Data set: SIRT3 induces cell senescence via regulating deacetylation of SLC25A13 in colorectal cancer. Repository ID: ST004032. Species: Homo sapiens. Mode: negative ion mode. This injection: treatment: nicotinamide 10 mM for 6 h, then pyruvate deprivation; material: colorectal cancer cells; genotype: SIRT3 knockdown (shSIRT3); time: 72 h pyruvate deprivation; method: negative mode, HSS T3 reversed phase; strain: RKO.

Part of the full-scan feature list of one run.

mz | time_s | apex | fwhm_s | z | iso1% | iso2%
88.9878 | 2 | 3.0e5 | 4 | - | - | -
222.8284 | 3 | 7.9e5 | 10 | - | - | -
224.8255 | 3 | 7.2e5 | 11 | - | - | -
232.8573 | 6 | 3.6e5 | 39 | - | - | -
101.0225 | 7 | 1.9e6 | 30 | - | - | -
189.9299 | 9 | 8.4e5 | 38 | - | - | -
248.9206 | 9 | 3.8e5 | 36 | - | - | -
145.9398 | 9 | 2.0e5 | 36 | - | - | -
362.8739 | 10 | 4.7e5 | 39 | 1 | 25 | -
337.8609 | 12 | 1.9e5 | 30 | - | - | -
146.9367 | 13 | 2.0e6 | 13 | - | - | -
90.9316 | 13 | 8.2e5 | 34 | - | - | -
349.8661 | 13 | 4.5e5 | 35 | 1 | 19 | -
209.9174 | 13 | 4.0e5 | 32 | - | - | -
240.9007 | 13 | 2.3e5 | 35 | - | - | -
96.9677 | 14 | 1.3e6 | 12 | - | - | -
89.9238 | 14 | 4.7e5 | 32 | - | - | -
146.9215 | 14 | 3.3e5 | 32 | - | - | -
342.8529 | 14 | 1.8e5 | 30 | - | - | -
91.9193 | 14 | 1.8e5 | 33 | - | - | -
324.8969 | 14 | 1.7e5 | 12 | - | - | -
192.9272 | 14 | 2.1e6 | 33 | 1 | 4 | 39
340.8521 | 16 | 3.2e5 | 30 | - | - | -
245.8935 | 17 | 9.4e5 | 33 | - | - | -
187.9402 | 17 | 4.3e5 | 37 | - | - | -
310.8632 | 17 | 4.1e5 | 30 | - | - | -
163.9269 | 17 | 2.6e5 | 39 | - | - | -
207.9171 | 18 | 1.8e6 | 38 | - | - | -
134.0453 | 18 | 1.5e6 | 9 | - | - | -
96.9677 | 18 | 1.3e6 | 18 | - | - | -
338.8575 | 18 | 1.1e6 | 30 | - | - | -
119.0331 | 18 | 3.7e5 | 12 | - | - | -
455.7847 | 18 | 3.4e5 | 27 | - | - | -
321.8708 | 18 | 2.7e5 | 35 | - | - | -
355.8479 | 18 | 2.6e5 | 31 | - | - | -
196.8928 | 18 | 2.5e5 | 37 | - | - | -
188.9315 | 19 | 6.8e5 | 38 | - | - | -
226.9076 | 19 | 3.4e5 | 31 | - | - | -
122.0228 | 19 | 1.2e6 | 17 | - | - | -
334.8622 | 19 | 2.1e5 | 36 | - | - | -
309.8550 | 20 | 9.1e5 | 30 | - | - | -
336.8572 | 21 | 1.4e6 | 33 | - | - | -
123.9445 | 21 | 1.4e6 | 40 | - | - | -
252.9150 | 21 | 1.3e6 | 36 | - | - | -
308.8631 | 21 | 6.8e5 | 35 | - | - | -
233.9293 | 21 | 6.7e5 | 37 | - | - | -
105.9340 | 21 | 4.6e5 | 37 | - | - | -
498.7820 | 21 | 4.2e5 | 27 | - | - | -
87.9234 | 21 | 3.7e5 | 38 | - | - | -
326.8447 | 21 | 2.7e5 | 30 | - | - | -
306.8578 | 21 | 2.4e5 | 35 | - | - | -
229.9358 | 21 | 2.3e5 | 38 | - | - | -
269.9053 | 21 | 1.9e5 | 36 | - | - | -
353.8463 | 22 | 2.9e5 | 35 | - | - | -
241.9100 | 24 | 2.1e5 | 37 | - | - | -
484.7872 | 24 | 1.7e5 | 29 | - | - | -
195.9045 | 25 | 3.5e5 | 36 | - | - | -
279.8598 | 25 | 1.8e5 | 29 | - | - | -
103.9183 | 26 | 2.1e6 | 10 | - | - | -
278.8519 | 26 | 2.0e5 | 27 | - | - | -
511.7903 | 27 | 3.9e5 | 36 | - | - | -
311.8505 | 27 | 3.8e5 | 30 | - | - | -
145.9287 | 27 | 2.2e5 | 32 | - | - | -
350.8565 | 27 | 2.1e5 | 27 | - | - | -
232.9014 | 27 | 1.9e5 | 36 | - | - | -
211.9129 | 27 | 1.8e5 | 34 | - | - | -
134.0453 | 28 | 1.7e6 | 23 | - | - | -
348.8577 | 28 | 7.3e5 | 35 | - | - | -
453.7843 | 28 | 2.7e5 | 26 | - | - | -
369.8419 | 28 | 2.4e5 | 29 | - | - | -
241.8912 | 28 | 2.4e5 | 30 | - | - | -
500.7827 | 28 | 2.1e5 | 29 | - | - | -
91.0018 | 31 | 1.3e6 | 43 | - | - | -
233.9454 | 31 | 2.3e5 | 25 | - | - | -
352.8522 | 31 | 1.4e6 | 29 | - | - | -
224.9198 | 31 | 9.1e5 | 36 | - | - | -
232.9298 | 31 | 3.8e5 | 39 | - | - | -
188.9112 | 31 | 3.5e5 | 39 | - | - | -
324.8447 | 32 | 6.5e5 | 30 | - | - | -
305.8593 | 32 | 4.1e5 | 31 | - | - | -
324.8571 | 32 | 3.2e5 | 29 | - | - | -
191.9308 | 32 | 3.2e5 | 39 | - | - | -
342.8234 | 32 | 2.2e5 | 37 | - | - | -
469.7789 | 32 | 1.9e5 | 28 | - | - | -
441.7844 | 32 | 1.8e5 | 28 | - | - | -
205.9343 | 33 | 5.0e5 | 35 | - | - | -
92.9271 | 33 | 3.2e5 | 32 | - | - | -
239.9021 | 34 | 4.3e5 | 34 | - | - | -
274.8577 | 34 | 2.5e5 | 31 | - | - | -
320.8629 | 34 | 2.0e5 | 29 | - | - | -
102.9468 | 35 | 5.2e5 | 39 | - | - | -
103.9183 | 37 | 2.2e6 | 7 | - | - | -
216.8754 | 37 | 1.2e6 | 36 | - | - | -
96.9677 | 37 | 1.1e6 | 8 | - | - | -
104.9261 | 37 | 6.8e5 | 38 | - | - | -
231.8935 | 37 | 4.2e5 | 40 | - | - | -
159.8850 | 37 | 2.4e5 | 28 | - | - | -
213.9151 | 37 | 2.2e5 | 34 | - | - | -
191.9271 | 37 | 2.0e5 | 37 | - | - | -
224.9074 | 37 | 2.0e6 | 27 | - | - | -
